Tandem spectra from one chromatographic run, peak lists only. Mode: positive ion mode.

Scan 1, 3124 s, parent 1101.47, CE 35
strong (>30%): 665.32 1043.36
medium (5-30%): 485.29 486.28 607.33 647.34 648.39 666.34 891.63 892.42 1083.51 1084.56
weak (<5%): 339.28 632.28 745.37 834.44 859.44 1044.40

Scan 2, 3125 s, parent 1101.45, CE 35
strong (>30%): 665.32 1043.40
medium (5-30%): 485.32 486.28 607.31 647.25 648.27 666.26 859.25 892.34 1083.51 1084.65
weak (<5%): 339.28 504.19 632.30 834.37 891.27

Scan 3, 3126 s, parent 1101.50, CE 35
strong (>30%): 665.22 1043.39
medium (5-30%): 485.26 486.24 504.34 607.21 647.27 648.30 666.29 859.28 891.50 892.33 1044.37 1083.52 1084.64
weak (<5%): 339.19 632.34 834.32

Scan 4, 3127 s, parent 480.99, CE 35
strong (>30%): 440.02
medium (5-30%): 439.17 440.98 456.86 457.69

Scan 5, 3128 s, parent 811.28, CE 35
strong (>30%): 680.11 736.60
medium (5-30%): 438.06 665.84 681.14 722.55 737.40 738.09 788.09 789.04 793.09 801.78
weak (<5%): 666.61

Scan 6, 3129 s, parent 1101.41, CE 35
strong (>30%): 665.34 1043.38
medium (5-30%): 485.33 486.31 607.30 647.33 666.26 891.42 892.34 1083.55 1084.62
weak (<5%): 339.28 504.35 632.32 745.36 834.34

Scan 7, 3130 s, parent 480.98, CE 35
strong (>30%): 440.01
medium (5-30%): 438.05 439.07 441.05 457.53

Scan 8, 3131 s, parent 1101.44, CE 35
strong (>30%): 665.25 1043.37
medium (5-30%): 339.31 485.34 486.20 607.35 632.31 647.27 648.37 666.37 892.37 893.30 1044.52 1083.45 1084.59
weak (<5%): 504.33 745.24

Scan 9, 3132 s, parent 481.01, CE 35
strong (>30%): 439.98
medium (5-30%): 439.27 441.01 456.90 457.65

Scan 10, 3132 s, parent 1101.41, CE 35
strong (>30%): 665.25 1043.39
medium (5-30%): 339.26 485.31 486.28 607.34 647.33 666.31 891.40 892.34 1083.55 1084.68
weak (<5%): 632.38 834.37

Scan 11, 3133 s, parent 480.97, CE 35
strong (>30%): 440.03
medium (5-30%): 439.15 441.08 456.90 457.61

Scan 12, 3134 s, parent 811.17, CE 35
strong (>30%): 736.59
medium (5-30%): 437.97 666.04 679.80 680.55 722.38 737.64 788.11 793.19 802.05
weak (<5%): 727.65 788.96 794.08

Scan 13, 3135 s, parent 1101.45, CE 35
strong (>30%): 665.26 1043.45
medium (5-30%): 485.17 486.13 514.29 607.21 647.27 648.29 666.35 834.28 892.10 1044.43 1083.52 1084.47
weak (<5%): 339.09 893.52

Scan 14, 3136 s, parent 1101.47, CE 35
strong (>30%): 665.32 1043.41
medium (5-30%): 485.34 486.30 607.31 647.29 666.34 892.33 1083.51 1084.66
weak (<5%): 504.23 632.36 648.32 834.30 891.35 1044.38

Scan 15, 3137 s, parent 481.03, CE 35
strong (>30%): 439.98
medium (5-30%): 438.01 439.22 440.98 456.86 457.60

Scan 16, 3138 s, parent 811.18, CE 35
strong (>30%): 679.82 680.55 736.38 737.06
medium (5-30%): 438.07 666.07 681.48 722.65 727.70 787.82 788.61 793.20 794.09 801.73
weak (<5%): 308.26 667.10 723.48 728.59

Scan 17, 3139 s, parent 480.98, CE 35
strong (>30%): 438.03 440.02
medium (5-30%): 439.16 440.98 457.43

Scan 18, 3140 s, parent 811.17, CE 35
strong (>30%): 680.05 736.35 737.02
medium (5-30%): 438.04 666.08 667.08 681.03 722.60 727.97 737.91 788.12 788.91 793.45 801.90
weak (<5%): 723.44 789.55

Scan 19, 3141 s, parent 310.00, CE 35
strong (>30%): 244.06 246.08 267.99 282.01
medium (5-30%): 177.05 202.06 202.96 203.96 208.13 209.09 245.06 247.08 266.98 268.95 281.21 283.12
weak (<5%): 210.12 240.01

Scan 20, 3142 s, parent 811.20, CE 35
strong (>30%): 680.06 736.37 737.01
medium (5-30%): 437.97 665.97 681.11 722.65 723.50 728.30 737.94 788.09 788.96 793.18 794.13 801.74
weak (<5%): 456.03

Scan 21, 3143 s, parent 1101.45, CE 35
strong (>30%): 665.27 666.28 1043.35
medium (5-30%): 339.16 485.28 486.28 607.27 632.20 647.31 648.34 859.39 892.37 1044.35 1083.45 1084.51
weak (<5%): 504.30 891.35 988.47

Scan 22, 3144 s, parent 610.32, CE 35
strong (>30%): 397.27 448.20
medium (5-30%): 195.08 236.24 365.30 368.21 398.27 436.12 449.22 577.25 578.28
weak (<5%): 450.18

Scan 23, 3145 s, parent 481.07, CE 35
strong (>30%): 440.03
medium (5-30%): 439.21 441.00 457.35

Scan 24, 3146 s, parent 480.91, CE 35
strong (>30%): 439.94
medium (5-30%): 437.98 438.94 440.96 456.95 457.66

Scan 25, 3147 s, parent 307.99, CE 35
strong (>30%): 244.05 265.94 279.97
medium (5-30%): 175.12 201.98 208.10 209.14 245.05 266.94 280.95

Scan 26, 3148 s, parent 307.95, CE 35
strong (>30%): 201.95 244.01 265.93 280.01
medium (5-30%): 175.06 208.06 209.09 245.04 266.88 281.01

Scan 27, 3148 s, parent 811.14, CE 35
strong (>30%): 736.60
medium (5-30%): 438.01 666.05 679.80 680.54 681.53 722.60 737.53 787.86 788.59 793.13 794.09 801.76
weak (<5%): 308.28 727.68

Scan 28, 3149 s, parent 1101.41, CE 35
strong (>30%): 665.23 1043.38
medium (5-30%): 485.36 486.24 504.22 607.27 647.30 648.30 666.28 834.36 892.28 1083.51 1084.64
weak (<5%): 339.29 632.36 745.36

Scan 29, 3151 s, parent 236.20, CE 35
strong (>30%): 86.01
medium (5-30%): 87.02

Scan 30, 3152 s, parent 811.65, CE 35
strong (>30%): 680.09 736.62
medium (5-30%): 666.00 681.10 722.61 737.50 788.10 801.82
weak (<5%): 437.95 723.66

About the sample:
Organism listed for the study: Lotus japonicus
Mass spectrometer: LTQ-FT (Thermo Fisher Scientific)
Sample: tissue: stem; organism: Lotus japonicus; ecotype: B-129
Dataset: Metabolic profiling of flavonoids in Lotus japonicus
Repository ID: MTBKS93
